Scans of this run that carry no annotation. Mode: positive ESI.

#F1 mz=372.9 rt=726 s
+++ above 30% of base peak: m/z 354.9 / 372.9 / 294.9 / 371.2 / 134.9 / 324.2 / 318.9 / 310.9
++ 5-30%: m/z 346.9 / 201.0 / 372.9 / 187.0 / 200.9 / 329.9 / 267.8 / 356.9 / 180.9 / 285.1 / 231.9 / 275.9 / 281.8 / 319.9 / 336.8 / 140.5 / 245.9 / 368.9 / 314.9 / 199.0 / 236.1 / 300.4 / 348.4 / 256.9 / 324.9 / 250.9 / 53.3 / 355.9

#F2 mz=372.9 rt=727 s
+++ above 30% of base peak: m/z 372.9 / 354.9 / 336.9 / 318.9 / 309.9 / 317.9 / 319.9 / 324.9 / 338.9 / 162.9 / 321.0 / 331.4 / 331.9 / 354.9 / 199.0 / 336.0 / 274.9 / 348.9 / 344.8 / 328.9 / 156.9 / 319.9 / 346.3 / 352.9 / 329.4 / 334.9 / 337.9
++ 5-30%: m/z 356.9 / 304.9 / 312.0 / 341.9 / 352.9 / 299.4 / 355.9 / 50.7 / 331.9

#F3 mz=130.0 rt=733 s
+++ above 30% of base peak: m/z 125.0 / 116.9 / 111.0 / 117.9 / 88.7

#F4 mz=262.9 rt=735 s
+++ above 30% of base peak: m/z 244.9 / 235.0 / 198.9 / 226.9 / 225.0 / 153.9 / 173.0 / 231.4 / 162.9 / 101.5 / 72.5 / 195.0 / 253.4 / 175.2 / 263.0 / 214.4 / 45.5 / 237.0 / 166.0 / 218.9 / 247.9 / 193.9 / 246.9 / 256.9 / 47.7 / 210.9 / 206.9 / 230.9 / 163.8 / 165.0 / 212.9 / 146.7 / 245.9 / 232.7
++ 5-30%: m/z 134.9 / 196.4

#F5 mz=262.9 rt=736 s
+++ above 30% of base peak: m/z 235.0 / 244.9 / 263.0 / 198.9 / 135.0 / 239.9 / 148.0 / 244.4 / 120.1 / 175.7 / 244.1 / 203.0 / 226.9 / 195.4 / 216.9 / 251.9
++ 5-30%: m/z 200.9 / 253.9 / 153.3 / 221.9 / 250.9 / 170.8 / 194.9 / 196.9 / 201.9 / 241.0 / 175.0 / 232.0 / 117.0 / 196.0 / 208.9 / 247.9 / 237.4 / 245.9 / 246.9 / 49.7

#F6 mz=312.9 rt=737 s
+++ above 30% of base peak: m/z 276.9 / 294.9 / 312.9 / 295.9 / 219.8 / 299.9
++ 5-30%: m/z 258.9 / 265.6 / 205.9 / 240.6 / 270.4 / 306.9 / 261.4 / 277.9 / 218.9 / 274.9 / 274.9 / 291.9 / 290.9 / 308.4 / 246.9 / 260.9 / 267.9 / 73.1 / 154.9 / 241.9 / 269.9 / 279.9 / 230.9 / 304.4 / 278.9 / 286.9 / 264.5 / 288.9 / 46.7 / 228.4

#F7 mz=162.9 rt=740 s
+++ above 30% of base peak: m/z 134.0 / 107.0 / 143.0 / 134.9 / 155.0 / 107.5 / 125.0 / 144.0 / 159.8 / 146.0 / 139.0 / 163.0
++ 5-30%: m/z 103.1 / 134.5 / 119.0 / 125.5 / 129.0 / 116.9 / 133.9 / 53.8 / 140.0 / 116.5 / 140.1 / 122.9 / 143.5 / 119.0 / 140.9 / 153.0 / 90.6 / 144.3 / 111.0 / 144.5 / 145.9 / 116.0 / 118.9 / 99.0

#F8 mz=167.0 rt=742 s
+++ above 30% of base peak: m/z 120.1
++ 5-30%: m/z 148.7 / 127.0 / 125.5 / 126.0 / 138.5 / 98.0 / 100.0 / 97.0 / 107.1 / 136.5 / 143.9 / 134.0 / 135.0 / 104.1 / 121.1 / 125.0 / 108.0 / 109.5 / 91.2 / 134.5 / 157.5 / 126.0 / 149.1 / 126.7 / 158.0 / 157.0 / 134.9 / 144.0 / 103.1 / 103.1 / 148.8 / 108.8 / 138.0 / 109.4 / 130.5

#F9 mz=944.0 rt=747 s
+++ above 30% of base peak: m/z 944.0
++ 5-30%: m/z 171.0 / 842.7 / 941.0 / 779.4 / 590.7 / 815.6 / 770.4 / 841.6 / 852.6 / 877.6 / 906.1 / 944.1 / 944.4 / 499.9
+ below 5%: m/z 944.2 / 941.9 / 926.6 / 942.2 / 590.8 / 865.6 / 925.9 / 864.9 / 941.7 / 332.2 / 353.6

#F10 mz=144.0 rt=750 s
+++ above 30% of base peak: m/z 134.0 / 125.0 / 116.0
++ 5-30%: m/z 52.7 / 95.0 / 52.7 / 125.0 / 89.0 / 134.9 / 107.0 / 89.0 / 108.0 / 134.5 / 122.5 / 138.9 / 59.9 / 61.5 / 135.0 / 116.5 / 135.5 / 100.1 / 126.0 / 135.2 / 139.1
+ below 5%: m/z 116.1

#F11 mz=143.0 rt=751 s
+++ above 30% of base peak: m/z 134.0 / 143.0 / 125.0 / 107.0
++ 5-30%: m/z 115.9 / 116.0 / 116.3 / 119.0 / 136.0 / 98.0 / 104.0 / 113.0 / 121.0 / 134.5 / 122.0 / 134.9 / 135.0 / 133.5 / 132.9 / 84.9 / 116.9 / 72.2 / 134.8 / 125.4
+ below 5%: m/z 125.5 / 143.0 / 143.3 / 134.8

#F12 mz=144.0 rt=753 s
+++ above 30% of base peak: m/z 134.0 / 107.0 / 125.0 / 135.0
++ 5-30%: m/z 125.5 / 64.0 / 116.5 / 98.0 / 137.4 / 125.0 / 107.5 / 105.7 / 53.9 / 116.0 / 135.9 / 61.7 / 126.3

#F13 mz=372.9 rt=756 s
+++ above 30% of base peak: m/z 354.9 / 336.9 / 320.9 / 334.9 / 338.9 / 319.4
++ 5-30%: m/z 318.9 / 262.9 / 329.0 / 355.9 / 326.9 / 338.9 / 324.9 / 315.8 / 222.0 / 311.0 / 327.9 / 101.3 / 294.9 / 299.9 / 141.8 / 357.5 / 357.9 / 174.9 / 372.9 / 304.9 / 278.9 / 346.9 / 140.8 / 268.9 / 116.9 / 312.2 / 355.2 / 343.0 / 358.0
+ below 5%: m/z 341.9

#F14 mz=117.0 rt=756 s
+++ above 30% of base peak: m/z 106.5 / 45.9 / 116.9
++ 5-30%: m/z 86.6

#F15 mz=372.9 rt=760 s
+++ above 30% of base peak: m/z 354.9 / 318.9
++ 5-30%: m/z 180.9 / 272.9 / 313.7 / 309.9 / 318.9 / 336.9 / 338.9 / 322.4 / 303.4 / 340.4 / 352.9 / 280.2 / 145.0 / 329.9 / 333.2 / 216.9 / 315.8 / 356.9 / 199.0 / 355.9 / 356.0 / 372.9 / 337.4 / 343.9 / 332.9 / 339.8 / 162.0 / 147.1 / 273.3 / 269.9 / 290.9 / 339.9 / 373.1 / 348.9

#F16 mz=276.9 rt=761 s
+++ above 30% of base peak: m/z 216.9 / 235.0 / 48.5 / 134.9 / 248.9 / 243.5 / 216.4 / 230.9 / 277.2 / 238.0 / 202.9 / 254.0 / 68.5 / 259.0 / 260.9 / 229.5 / 198.9 / 240.9 / 136.9 / 208.9 / 162.9 / 229.0 / 259.6
++ 5-30%: m/z 181.0 / 148.9 / 227.9 / 216.2 / 200.6 / 206.0 / 246.4 / 156.0 / 180.9 / 191.9 / 192.9 / 253.0 / 263.4

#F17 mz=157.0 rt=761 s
+++ above 30% of base peak: m/z 134.0 / 125.0 / 116.0 / 143.0 / 107.0
++ 5-30%: m/z 107.5 / 98.0 / 136.0 / 127.0 / 98.5 / 145.5 / 125.5 / 107.0 / 134.0 / 144.0 / 134.9 / 139.1 / 136.5 / 126.0 / 142.0 / 144.0 / 115.5 / 134.5 / 89.0 / 136.9 / 117.0 / 157.0 / 53.8 / 134.4 / 154.5 / 109.6 / 135.1 / 125.1 / 108.7 / 134.8
+ below 5%: m/z 115.5

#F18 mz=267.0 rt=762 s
+++ above 30% of base peak: m/z 137.0 / 214.1 / 186.4 / 238.9 / 267.2 / 208.4 / 230.9 / 134.9 / 242.9 / 149.0 / 138.1 / 153.0 / 54.0 / 256.6 / 122.1 / 206.9 / 182.9 / 169.0 / 217.9 / 246.9
++ 5-30%: m/z 108.4 / 218.9 / 223.4 / 125.8 / 60.2 / 102.9 / 136.9 / 264.9 / 181.0 / 214.9 / 191.0 / 199.0 / 267.0 / 261.9 / 247.0 / 64.4

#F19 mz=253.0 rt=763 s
+++ above 30% of base peak: m/z 235.0 / 216.9 / 198.9 / 253.0
++ 5-30%: m/z 236.9 / 213.9 / 217.9 / 199.9 / 171.2 / 241.4 / 159.7 / 242.4 / 235.9 / 145.9 / 198.1 / 176.8 / 193.9 / 218.9 / 81.8 / 212.9 / 175.0 / 47.8 / 222.0 / 236.0 / 165.5 / 188.1 / 249.0 / 200.9 / 234.9 / 208.1 / 214.9 / 66.9 / 110.1 / 195.9 / 239.9 / 171.5

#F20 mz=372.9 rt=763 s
+++ above 30% of base peak: m/z 354.9 / 355.9 / 69.7 / 318.9 / 313.9 / 225.4 / 325.9 / 261.0 / 343.5 / 220.4 / 293.4 / 306.0 / 300.4 / 302.9 / 312.9 / 338.9 / 346.9 / 287.9 / 268.9
++ 5-30%: m/z 345.4 / 306.1 / 350.9 / 352.9 / 336.9 / 239.0 / 302.4 / 372.9 / 318.6 / 367.1 / 296.9 / 326.9 / 353.9 / 275.0 / 264.1 / 337.9 / 357.9

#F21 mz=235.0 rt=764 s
+++ above 30% of base peak: m/z 198.9 / 235.0 / 216.9 / 214.4 / 184.9 / 168.9 / 198.0 / 192.5 / 193.5 / 198.9 / 134.0 / 214.9 / 204.5 / 171.0 / 211.5 / 49.4 / 132.0 / 182.9 / 221.9 / 63.6 / 165.9
++ 5-30%: m/z 186.9 / 72.9 / 117.4 / 170.0 / 222.9 / 148.9 / 98.0 / 194.9 / 215.0 / 55.4 / 167.0 / 177.9 / 196.5 / 202.9 / 233.0

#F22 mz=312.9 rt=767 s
+++ above 30% of base peak: m/z 312.9 / 294.9 / 258.9 / 251.9 / 210.9 / 245.9 / 191.9 / 269.9 / 277.9 / 278.9 / 270.9 / 276.9 / 294.8 / 299.4 / 230.9 / 295.0 / 185.9 / 228.0 / 272.9 / 282.5 / 271.4 / 202.9 / 221.5 / 84.2 / 259.3 / 313.0 / 295.9 / 138.8 / 285.4 / 288.9 / 223.8 / 241.0 / 273.6
++ 5-30%: m/z 200.1 / 193.8 / 229.0

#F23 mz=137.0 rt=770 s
+++ above 30% of base peak: m/z 116.9 / 117.0 / 135.0 / 137.0 / 110.3 / 118.0 / 134.0 / 134.9 / 125.0
++ 5-30%: m/z 54.2 / 127.0 / 116.5 / 135.0 / 135.3
+ below 5%: m/z 127.0

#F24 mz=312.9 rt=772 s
+++ above 30% of base peak: m/z 294.9 / 290.9 / 312.9 / 276.9 / 157.4 / 260.9 / 310.2 / 269.9 / 248.9 / 261.4 / 287.9 / 271.4 / 291.4
++ 5-30%: m/z 274.4 / 140.9 / 277.9 / 175.0 / 300.9 / 178.9 / 70.3 / 241.9 / 271.9 / 299.9 / 258.9 / 275.9 / 295.9 / 231.9 / 280.4 / 242.9 / 250.9 / 270.4 / 277.0 / 292.9 / 251.9 / 282.9 / 297.0

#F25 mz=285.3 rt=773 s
+++ above 30% of base peak: m/z 285.3 / 260.9 / 234.9 / 262.4 / 269.9 / 196.9 / 209.1 / 235.0 / 179.4
++ 5-30%: m/z 127.5 / 189.9 / 197.4 / 233.9 / 244.2 / 111.0 / 271.9 / 246.9 / 191.9 / 241.9 / 272.9 / 264.9 / 247.1 / 229.5 / 246.9 / 135.1 / 257.3 / 261.4 / 284.9 / 184.1 / 244.9 / 86.0 / 244.9 / 267.5 / 238.9 / 101.0 / 267.9

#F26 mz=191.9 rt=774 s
+++ above 30% of base peak: m/z 134.9 / 169.6 / 115.0 / 166.5 / 98.0 / 153.0 / 139.0 / 116.9 / 159.5
++ 5-30%: m/z 175.0 / 135.0 / 175.1 / 150.0 / 171.0 / 139.6 / 171.1 / 170.0 / 129.0 / 146.0
+ below 5%: m/z 67.5 / 121.0

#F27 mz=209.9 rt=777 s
+++ above 30% of base peak: m/z 134.0 / 143.0
++ 5-30%: m/z 173.0 / 164.0 / 125.0 / 122.0 / 97.0 / 116.0 / 107.0 / 147.0 / 131.0 / 144.0 / 162.6 / 155.0 / 173.5 / 144.5 / 207.9 / 136.9 / 170.6 / 198.0 / 148.9 / 166.9 / 185.0 / 167.0 / 143.5 / 126.0 / 134.9 / 195.0 / 141.0 / 168.1 / 118.1 / 176.0 / 130.0 / 178.9 / 98.5 / 125.5

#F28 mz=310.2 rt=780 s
+++ above 30% of base peak: m/z 276.9 / 294.9 / 310.2 / 298.9 / 98.1 / 258.9 / 299.9 / 213.9 / 233.9 / 248.9 / 266.4 / 257.9 / 282.4 / 152.1 / 227.9 / 184.0 / 165.0 / 211.0 / 265.2 / 290.9 / 305.1 / 195.1 / 293.4 / 212.6 / 253.5 / 74.9 / 120.1 / 182.1
++ 5-30%: m/z 213.1 / 270.1 / 280.0 / 193.0 / 203.1 / 310.1 / 291.4 / 239.9

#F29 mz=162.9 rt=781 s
+++ above 30% of base peak: m/z 125.0 / 134.0 / 116.0 / 143.0 / 120.1 / 152.9 / 76.9 / 144.0 / 119.0 / 134.5 / 107.0 / 155.0 / 80.1 / 96.4 / 134.9 / 107.5
++ 5-30%: m/z 126.0 / 99.0 / 156.0 / 155.5 / 137.0 / 97.0 / 116.9 / 116.1 / 133.7 / 138.0 / 136.9 / 136.5 / 116.9 / 125.1 / 141.0 / 134.0 / 135.0
+ below 5%: m/z 127.2

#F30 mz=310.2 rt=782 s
+++ above 30% of base peak: m/z 294.9 / 276.9 / 165.0 / 213.1
++ 5-30%: m/z 300.4 / 235.0 / 136.1 / 200.9 / 243.6 / 294.8 / 307.5 / 247.1 / 260.9 / 277.4 / 165.5 / 231.0 / 203.7 / 292.1 / 243.1 / 295.9 / 251.9 / 272.9 / 273.9 / 278.9 / 238.9 / 167.1 / 218.9 / 250.1 / 90.2 / 181.1 / 137.1 / 210.0 / 299.9 / 306.4 / 310.2 / 258.9

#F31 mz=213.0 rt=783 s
+++ above 30% of base peak: m/z 134.0 / 143.0 / 125.0 / 126.5 / 173.0 / 126.0 / 107.0
++ 5-30%: m/z 195.0 / 212.9 / 163.0 / 173.5 / 144.0 / 135.0 / 213.0 / 107.5 / 194.0 / 133.8 / 174.5 / 201.0 / 197.0 / 206.9 / 192.0 / 71.4 / 126.0 / 163.9 / 116.5 / 167.0 / 177.9 / 207.5 / 125.0 / 149.4 / 125.5 / 134.9 / 165.0 / 185.6 / 98.0

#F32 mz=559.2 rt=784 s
+++ above 30% of base peak: m/z 159.0 / 291.1 / 458.2 / 330.1 / 292.1 / 159.1 / 303.9 / 421.9 / 293.1 / 557.0 / 366.9 / 458.2 / 200.0 / 416.9 / 454.8 / 291.1 / 516.8 / 270.1 / 433.9
++ 5-30%: m/z 408.9 / 449.0 / 446.8 / 439.8 / 518.8 / 343.1 / 526.2 / 556.2 / 461.8 / 559.2 / 474.7 / 491.3 / 394.8 / 522.4 / 556.8
+ below 5%: m/z 205.3 / 268.3

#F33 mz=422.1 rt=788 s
+++ above 30% of base peak: m/z 224.0 / 290.1 / 311.0 / 137.0 / 329.0 / 225.0 / 290.6 / 159.0
++ 5-30%: m/z 257.3 / 275.0 / 224.5 / 356.1 / 328.3 / 140.5 / 324.9 / 212.1 / 222.1 / 344.9 / 226.1 / 318.1 / 97.0 / 291.1 / 397.5 / 422.1 / 329.1 / 329.4 / 356.6 / 211.0 / 233.1 / 311.1 / 354.1 / 165.0 / 222.0 / 360.4 / 341.9 / 349.9

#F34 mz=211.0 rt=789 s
+++ above 30% of base peak: m/z 134.0 / 125.0 / 126.0 / 173.0 / 155.0 / 143.0 / 116.0 / 193.0 / 162.0 / 185.0 / 155.4 / 136.9 / 105.0 / 153.7 / 154.0 / 157.9 / 173.5 / 211.1 / 175.0 / 176.0 / 173.9 / 187.5 / 136.5 / 194.0 / 108.0 / 131.0 / 190.0 / 168.9 / 187.0 / 118.3 / 139.0 / 167.0 / 195.3 / 211.0
++ 5-30%: m/z 168.0 / 185.0

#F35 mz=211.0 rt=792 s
+++ above 30% of base peak: m/z 134.0 / 107.0 / 125.0 / 143.0 / 116.0 / 164.0
++ 5-30%: m/z 125.5 / 195.0 / 193.1 / 122.0 / 185.0 / 116.5 / 96.0 / 134.1 / 124.9 / 174.0 / 156.1 / 193.3 / 126.0 / 173.0 / 124.1 / 171.0 / 176.0 / 183.4 / 163.0 / 173.5 / 176.5 / 155.0 / 116.3 / 122.9 / 134.5 / 108.5 / 133.7 / 194.5 / 97.0 / 157.9

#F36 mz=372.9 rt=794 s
+++ above 30% of base peak: m/z 354.9 / 336.9 / 355.9 / 318.9 / 263.2 / 300.9 / 356.8 / 336.2 / 357.9 / 124.1 / 289.3 / 266.6 / 353.4
++ 5-30%: m/z 299.1 / 197.1 / 320.9 / 327.5 / 331.0 / 46.9 / 328.4 / 337.3 / 81.7 / 357.8 / 332.9 / 129.0 / 319.9 / 356.9 / 177.0 / 180.9 / 317.1 / 332.5 / 91.1 / 177.7 / 299.9 / 323.9 / 329.4

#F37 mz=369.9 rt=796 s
+++ above 30% of base peak: m/z 336.9 / 354.9 / 325.0 / 221.0 / 300.9 / 193.0 / 318.9 / 330.9 / 216.9 / 352.0 / 367.8 / 328.9 / 124.5 / 312.5 / 369.7 / 194.0 / 266.5 / 218.0 / 272.2 / 292.9 / 46.7 / 322.0 / 332.5 / 339.4 / 360.7 / 340.6 / 208.1 / 240.0 / 322.9 / 181.0 / 222.0 / 329.4
++ 5-30%: m/z 227.1 / 368.2 / 152.1 / 320.9

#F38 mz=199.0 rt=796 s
+++ above 30% of base peak: m/z 175.0 / 157.0 / 153.0 / 151.0 / 199.0 / 180.0 / 121.0 / 175.6 / 188.0 / 139.0 / 167.0 / 134.9 / 70.5 / 159.0 / 78.1 / 157.0 / 176.1 / 51.0 / 106.3 / 145.1 / 171.3 / 176.0 / 123.0 / 187.5 / 158.0 / 101.0 / 193.0 / 132.1 / 142.0 / 184.0 / 127.0 / 145.0 / 116.1 / 149.0 / 155.9 / 173.0

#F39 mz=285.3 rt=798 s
+++ above 30% of base peak: m/z 260.9 / 244.9 / 226.9 / 246.9 / 182.1 / 48.8 / 269.9 / 248.9 / 269.9 / 260.0 / 198.9 / 136.1 / 270.4 / 277.0 / 241.9 / 129.1 / 173.1 / 253.4 / 178.5 / 227.1 / 100.0 / 221.9 / 152.1 / 285.2 / 268.9 / 121.1 / 173.0 / 272.4 / 234.6 / 224.9 / 237.1 / 205.9 / 236.9 / 251.9 / 264.4 / 210.0

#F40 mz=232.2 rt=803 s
+++ above 30% of base peak: m/z 232.2 / 198.9 / 156.0 / 214.9 / 221.9 / 216.9 / 149.1 / 227.0
++ 5-30%: m/z 198.0 / 153.0 / 166.0 / 112.1 / 168.9 / 132.1 / 150.1 / 200.9 / 198.1 / 77.1 / 171.1 / 184.9 / 160.9 / 216.4 / 76.1 / 193.1 / 112.9 / 164.0 / 208.0 / 212.9 / 97.0 / 103.9 / 195.6 / 209.9 / 186.9 / 199.0 / 83.9 / 163.2

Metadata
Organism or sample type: Mus musculus
Mass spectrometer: maXis
Run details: material: intestine
Title: Autism MIA mouse model 20140808
